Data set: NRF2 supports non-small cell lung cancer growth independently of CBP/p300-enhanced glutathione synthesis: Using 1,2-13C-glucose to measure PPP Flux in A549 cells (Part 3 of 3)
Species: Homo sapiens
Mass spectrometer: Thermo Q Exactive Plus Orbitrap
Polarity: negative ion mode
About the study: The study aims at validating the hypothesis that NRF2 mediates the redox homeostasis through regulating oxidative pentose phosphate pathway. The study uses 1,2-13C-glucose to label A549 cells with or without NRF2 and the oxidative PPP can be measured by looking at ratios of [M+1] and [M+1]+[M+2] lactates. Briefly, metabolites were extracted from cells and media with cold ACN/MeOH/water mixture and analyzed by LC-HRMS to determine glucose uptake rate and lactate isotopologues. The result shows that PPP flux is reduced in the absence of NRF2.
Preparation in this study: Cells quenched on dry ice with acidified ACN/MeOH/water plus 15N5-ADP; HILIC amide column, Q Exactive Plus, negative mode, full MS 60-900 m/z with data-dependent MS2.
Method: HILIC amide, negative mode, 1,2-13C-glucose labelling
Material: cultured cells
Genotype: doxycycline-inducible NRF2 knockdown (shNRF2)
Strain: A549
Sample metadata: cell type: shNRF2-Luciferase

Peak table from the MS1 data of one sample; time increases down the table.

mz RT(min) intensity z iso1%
119.034 7.34 4.7e5 - -
89.023 7.35 1.7e6 - -
135.020 7.35 5.9e5 - -
129.055 7.35 4.2e5 - -
111.019 7.36 9.5e5 - -
119.016 7.36 9.2e5 1 4
89.023 7.37 1.7e6 - -
82.953 7.38 4.0e6 - -
61.017 7.39 4.8e6 - -
119.034 7.39 4.4e5 - -
119.016 7.40 8.7e5 - -
117.928 7.42 6.5e5 - -
82.953 7.42 4.0e6 - -
84.950 7.42 1.5e6 - -
133.013 7.43 4.0e6 - -
119.034 7.45 4.1e5 - -
61.987 7.47 5.1e6 - -
88.039 7.47 2.9e6 - -
96.968 7.48 1.9e6 - -
114.055 7.48 1.1e6 - -
119.016 7.48 9.3e5 - -
112.984 7.48 4.6e5 - -
119.034 7.49 4.8e5 - -
96.968 7.52 1.9e6 - -
119.034 7.52 4.8e5 - -
135.020 7.53 7.6e5 - -
61.017 7.54 5.2e6 - -
134.017 7.54 7.3e5 - -
129.055 7.54 4.6e5 - -
134.046 7.55 2.1e6 - -
82.953 7.56 4.0e6 - -
119.034 7.57 4.2e5 - -
134.046 7.58 1.9e6 - -
114.055 7.58 1.1e6 - -
82.953 7.58 4.1e6 - -
88.039 7.59 3.0e6 - -
96.968 7.59 1.9e6 - -
119.034 7.60 5.2e5 - -
61.987 7.60 5.1e6 - -
117.928 7.60 6.0e5 - -
133.013 7.61 4.7e6 - -
61.987 7.62 5.2e6 - -
134.046 7.62 2.1e6 - -
142.019 7.62 7.4e5 - -
88.039 7.63 3.1e6 - -
134.017 7.64 7.0e5 - -
119.034 7.64 4.6e5 - -
116.071 7.65 7.2e5 - -
82.953 7.66 4.1e6 - -
112.050 7.67 1.8e6 - -
119.016 7.67 8.7e5 - -
82.953 7.68 4.1e6 - -
116.927 7.69 4.8e6 - -
61.987 7.70 5.0e6 - -
134.046 7.70 1.9e6 - -
61.017 7.70 5.1e6 - -
90.046 7.70 3.0e5 - -
61.987 7.73 5.0e6 - -
96.968 7.76 1.7e6 - -
135.020 7.76 8.5e5 - -
119.034 7.76 4.8e5 - -
96.968 7.78 1.7e6 - -
88.039 7.79 3.0e6 - -
61.017 7.80 5.1e6 - -
119.016 7.80 9.1e5 - -
134.017 7.82 7.8e5 - -
135.029 7.82 3.7e5 - -
134.017 7.84 7.5e5 - -
82.953 7.84 4.2e6 - -
88.039 7.84 2.9e6 - -
134.046 7.84 2.0e6 - -
135.020 7.84 9.0e5 - -
61.017 7.84 5.0e6 - -
119.034 7.84 5.1e5 - -
111.019 7.85 9.1e5 1 12
119.016 7.85 9.1e5 - -
133.013 7.85 5.1e6 - -
134.046 7.87 1.9e6 - -
135.020 7.88 9.0e5 - -
89.023 7.89 1.7e6 - -
133.013 7.90 5.1e6 - -
61.987 7.90 4.7e6 - -
82.953 7.90 4.2e6 - -
142.019 7.90 7.3e5 - -
115.003 7.91 5.2e5 - -
61.987 7.91 4.6e6 - -
119.034 7.91 5.5e5 - -
119.016 7.92 8.5e5 - -
96.968 7.93 1.7e6 - -
82.953 7.94 4.1e6 - -
88.039 7.94 2.9e6 - -
111.019 7.94 9.3e5 - -
117.928 7.94 5.2e5 - -
61.987 7.95 4.6e6 - -
115.003 7.96 4.7e5 - -
61.987 7.99 4.6e6 - -
116.071 7.99 7.0e5 - -
134.017 7.99 6.8e5 - -
90.046 7.99 2.9e5 - -
88.039 8.00 2.9e6 - -
89.023 8.01 1.7e6 - -
89.023 8.02 1.5e6 - -
61.987 8.07 4.6e6 - -
133.013 8.07 4.5e6 - -
82.953 8.07 4.0e6 - -
119.016 8.07 8.7e5 - -
119.034 8.08 5.1e5 - -
82.953 8.08 4.2e6 - -
142.019 8.08 7.7e5 - -
61.017 8.09 5.1e6 - -
89.023 8.10 1.7e6 - -
82.953 8.11 4.0e6 - -
119.034 8.13 4.7e5 - -
116.927 8.15 3.6e6 - -
61.987 8.16 4.3e6 - -
134.046 8.18 1.9e6 - -
61.987 8.19 4.3e6 - -
61.017 8.20 5.1e6 - -
119.016 8.21 8.7e5 - -
61.987 8.23 4.4e6 - -
88.039 8.23 2.8e6 - -
82.953 8.24 3.9e6 - -
135.020 8.24 7.9e5 - -
61.017 8.25 5.2e6 - -
82.953 8.25 4.2e6 - -
119.016 8.27 9.3e5 - -
202.987 8.27 4.1e5 - -
91.030 8.27 8.3e5 - -
119.034 8.28 5.1e5 - -
123.901 8.28 5.0e5 - -
61.017 8.29 5.2e6 - -
89.023 8.29 1.7e6 - -
117.018 8.29 3.1e5 - -
82.953 8.30 4.0e6 - -
119.016 8.33 8.3e5 - -
133.013 8.33 4.8e6 1 15
61.987 8.33 4.4e6 - -
116.927 8.33 3.9e6 - -
134.046 8.33 1.8e6 - -
119.034 8.34 5.0e5 - -
119.016 8.36 8.9e5 - -
61.987 8.36 4.3e6 - -
134.017 8.39 6.6e5 - -
82.953 8.39 4.2e6 - -
119.034 8.40 5.2e5 - -
117.018 8.41 3.1e5 - -
119.034 8.41 4.6e5 - -
135.020 8.43 8.1e5 - -
129.055 8.44 4.7e5 - -
133.013 8.45 4.9e6 - -
82.953 8.45 4.2e6 - -
119.016 8.45 8.4e5 - -
82.953 8.47 4.0e6 - -
89.023 8.47 1.7e6 - -
135.020 8.47 8.8e5 - -
119.034 8.47 4.7e5 - -
82.953 8.49 4.1e6 - -
61.987 8.51 4.4e6 - -
134.046 8.54 1.8e6 - -
82.953 8.54 4.1e6 - -
134.017 8.54 7.4e5 - -
119.034 8.56 4.4e5 - -
61.987 8.56 4.3e6 - -
135.020 8.57 8.6e5 - -
119.034 8.57 4.3e5 - -
272.883 8.57 3.3e5 - -
61.987 8.59 4.5e6 - -
116.927 8.59 3.7e6 - -
91.030 8.59 8.5e5 - -
133.013 8.59 5.0e6 1 15
88.039 8.59 2.5e6 - -
119.034 8.59 4.6e5 - -
119.034 8.61 4.9e5 - -
116.927 8.61 3.6e6 - -
61.987 8.64 4.4e6 - -
134.017 8.64 7.4e5 - -
82.953 8.65 4.2e6 - -
119.016 8.68 8.2e5 - -
115.003 8.69 5.3e5 - -
61.987 8.70 4.2e6 - -
111.019 8.71 1.1e6 - -
91.030 8.72 8.0e5 - -
61.017 8.73 5.1e6 - -
133.013 8.73 4.8e6 1 16
82.953 8.73 4.2e6 - -
89.023 8.74 1.8e6 - -
61.987 8.76 4.2e6 - -
130.086 8.76 1.1e6 - -
134.017 8.76 6.7e5 - -
88.039 8.76 2.4e6 - -
134.017 8.77 7.0e5 - -
133.013 8.79 5.0e6 - -
134.046 8.79 1.7e6 - -
119.034 8.79 5.2e5 - -
61.987 8.81 4.1e6 - -
135.020 8.83 8.5e5 - -
82.953 8.84 4.4e6 - -
119.016 8.84 8.6e5 - -
130.086 8.85 1.1e6 - -
111.019 8.85 1.1e6 - -
